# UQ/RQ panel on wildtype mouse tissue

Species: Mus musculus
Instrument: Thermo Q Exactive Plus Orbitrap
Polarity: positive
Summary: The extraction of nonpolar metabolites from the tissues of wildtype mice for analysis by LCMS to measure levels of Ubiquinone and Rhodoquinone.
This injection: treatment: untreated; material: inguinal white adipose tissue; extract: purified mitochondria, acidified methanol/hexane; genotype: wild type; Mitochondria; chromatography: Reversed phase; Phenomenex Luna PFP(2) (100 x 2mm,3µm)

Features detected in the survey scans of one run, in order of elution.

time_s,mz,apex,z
574,688.5,2.7e4,-
574,640.6,2.3e4,-
574,611.6,2.1e4,-
574,697.7,1.8e4,-
575,638.6,2.0e4,-
575,610.6,4.4e4,-
575,680.5,1.2e5,-
575,600.5,3.2e4,-
575,680.5,1.2e5,-
575,672.5,2.9e4,-
575,697.7,1.9e4,-
575,603.5,1.1e5,-
575,620.4,7.0e4,-
575,641.4,5.1e4,-
575,612.6,4.7e4,1
575,892.7,2.6e4,-
575,640.6,2.3e4,-
575,702.5,2.0e4,1
575,669.6,1.9e4,-
575,766.6,3.0e4,-
576,716.6,2.3e4,-
576,628.5,3.7e4,-
576,610.6,4.3e4,-
576,668.6,4.1e4,-
576,641.4,4.8e4,1
576,638.6,1.5e4,-
576,640.6,2.2e4,-
576,632.6,1.6e4,-
576,774.6,1.6e4,-
577,672.5,2.9e4,-
577,604.5,3.7e4,-
577,644.5,3.4e4,-
577,631.6,2.6e4,1
577,788.9,1.9e4,-
577,629.5,1.5e4,-
578,612.6,4.8e4,-
578,669.6,2.2e4,-
578,697.7,1.5e4,-
578,634.5,5.7e4,-
578,681.5,5.7e4,-
578,641.4,5.3e4,-
578,628.5,3.9e4,-
578,644.5,3.8e4,-
578,672.5,3.1e4,-
578,614.5,2.9e4,-
578,638.6,2.2e4,-
579,680.5,1.2e5,-
579,688.5,2.8e4,-
579,603.5,1.1e5,-
579,668.6,4.7e4,-
579,614.6,4.1e4,-
579,686.4,3.3e4,-
579,716.5,2.3e4,-
579,895.7,9.3e4,-
579,641.4,5.5e4,-
579,613.6,2.4e4,-
579,908.7,1.8e4,-
579,943.7,1.8e4,-
579,680.5,1.1e5,1
579,696.6,3.4e4,-
579,631.6,2.4e4,1
579,744.6,1.5e4,-
580,702.5,1.8e4,1
580,659.5,1.6e4,-
580,613.6,2.0e4,-
580,644.5,3.9e4,1
580,688.5,2.6e4,-
580,638.6,2.1e4,1
580,669.6,2.0e4,1
580,620.4,6.4e4,-
580,702.4,2.7e4,-
580,697.6,1.7e4,-
580,685.4,8.1e4,-
580,604.5,4.0e4,-
580,672.5,2.8e4,-
580,899.7,1.6e4,-
580,688.5,2.9e4,-
580,625.4,2.1e4,-
581,680.5,1.1e5,-
581,615.6,1.1e5,1
581,610.6,5.6e4,1
581,686.4,3.0e4,-
581,625.5,2.0e4,-
581,603.5,9.3e4,1
581,893.7,8.0e4,-
581,641.4,5.3e4,-
581,612.6,5.3e4,1
581,638.6,2.2e4,1
582,680.5,8.3e4,-
582,634.5,5.1e4,-
582,600.5,2.8e4,-
582,716.6,2.3e4,-
582,767.5,1.8e4,-
582,688.5,2.6e4,-
582,660.5,2.3e4,-
582,806.6,4.3e4,-
582,608.4,4.0e4,1
582,782.6,2.8e4,-
582,702.5,2.0e4,1
582,704.5,2.0e4,-
582,614.6,3.8e4,-
582,759.6,3.8e4,1
582,766.5,3.7e4,-
582,644.5,2.8e4,1
582,652.4,2.8e4,1
582,796.5,2.5e4,-
582,761.6,2.5e4,-
582,613.3,2.0e4,-
582,657.4,1.8e4,-
582,734.5,1.6e4,-
582,828.5,2.0e4,-
582,643.4,1.9e4,-
582,687.4,1.9e4,-
582,900.7,3.4e4,-
582,917.7,2.2e4,-
582,686.5,1.9e4,-
582,910.7,1.7e4,-
582,780.6,1.6e4,-
582,885.7,1.6e4,-
582,782.6,9.8e4,-
582,807.6,7.8e4,-
582,928.8,5.8e4,1
582,632.8,2.7e4,-
582,898.7,2.6e4,1
582,776.6,2.5e4,-
582,926.7,2.4e4,-
582,854.6,2.2e4,-
582,627.9,1.5e4,1
582,600.5,1.5e4,-
583,644.7,2.0e4,1
583,912.7,1.9e4,1
583,861.5,1.7e4,-
583,615.6,1.7e4,-
583,760.6,8.3e4,1
583,954.8,4.3e4,1
583,872.7,4.1e4,1
583,606.8,2.6e4,1
583,660.7,1.8e4,-
583,821.6,1.7e4,1
583,635.7,1.6e4,1
583,648.7,4.6e4,1
583,623.7,4.2e4,-
583,649.6,3.1e4,1
583,680.7,2.6e4,-
583,678.5,2.6e4,-
583,662.7,2.3e4,-
583,688.7,2.0e4,-
583,638.6,1.9e4,-
583,701.4,1.7e4,-
583,928.8,7.1e4,1
583,603.5,5.4e4,1
583,612.7,3.6e4,-
583,613.7,3.5e4,-
583,647.7,3.4e4,-
583,611.7,3.3e4,-
583,620.7,2.7e4,-
583,789.6,2.6e4,-
583,676.7,2.5e4,-
583,606.8,2.4e4,1
583,819.6,2.2e4,-
583,635.8,2.2e4,-
583,818.6,2.0e4,-
583,630.7,2.0e4,-
583,657.7,2.0e4,-
583,661.7,1.9e4,-
583,604.5,1.9e4,1
583,814.6,1.8e4,-
583,813.6,1.7e4,-
583,802.6,1.6e4,-
583,902.6,1.6e4,-
583,632.8,5.3e4,1
583,622.7,5.0e4,-
583,631.8,4.7e4,-
583,900.7,4.5e4,-
583,761.6,4.0e4,-
583,679.7,3.5e4,-
583,620.5,3.3e4,1
583,624.7,3.1e4,-
583,677.7,3.0e4,-
583,793.6,2.7e4,1
583,691.7,2.6e4,1
583,614.7,2.5e4,-
583,832.6,2.5e4,1
583,787.6,2.4e4,-
583,902.7,2.4e4,-
583,708.7,2.1e4,-
583,725.7,1.9e4,-
583,658.0,1.9e4,-
583,692.7,1.9e4,-
583,669.6,1.9e4,1
583,615.7,1.9e4,1
583,800.6,1.8e4,-
583,675.7,1.7e4,-
583,951.6,1.7e4,-
583,816.6,1.7e4,-
583,651.7,1.6e4,-
583,607.8,1.6e4,1
583,831.6,1.6e4,-
583,684.2,1.6e4,-
583,619.7,1.5e4,-
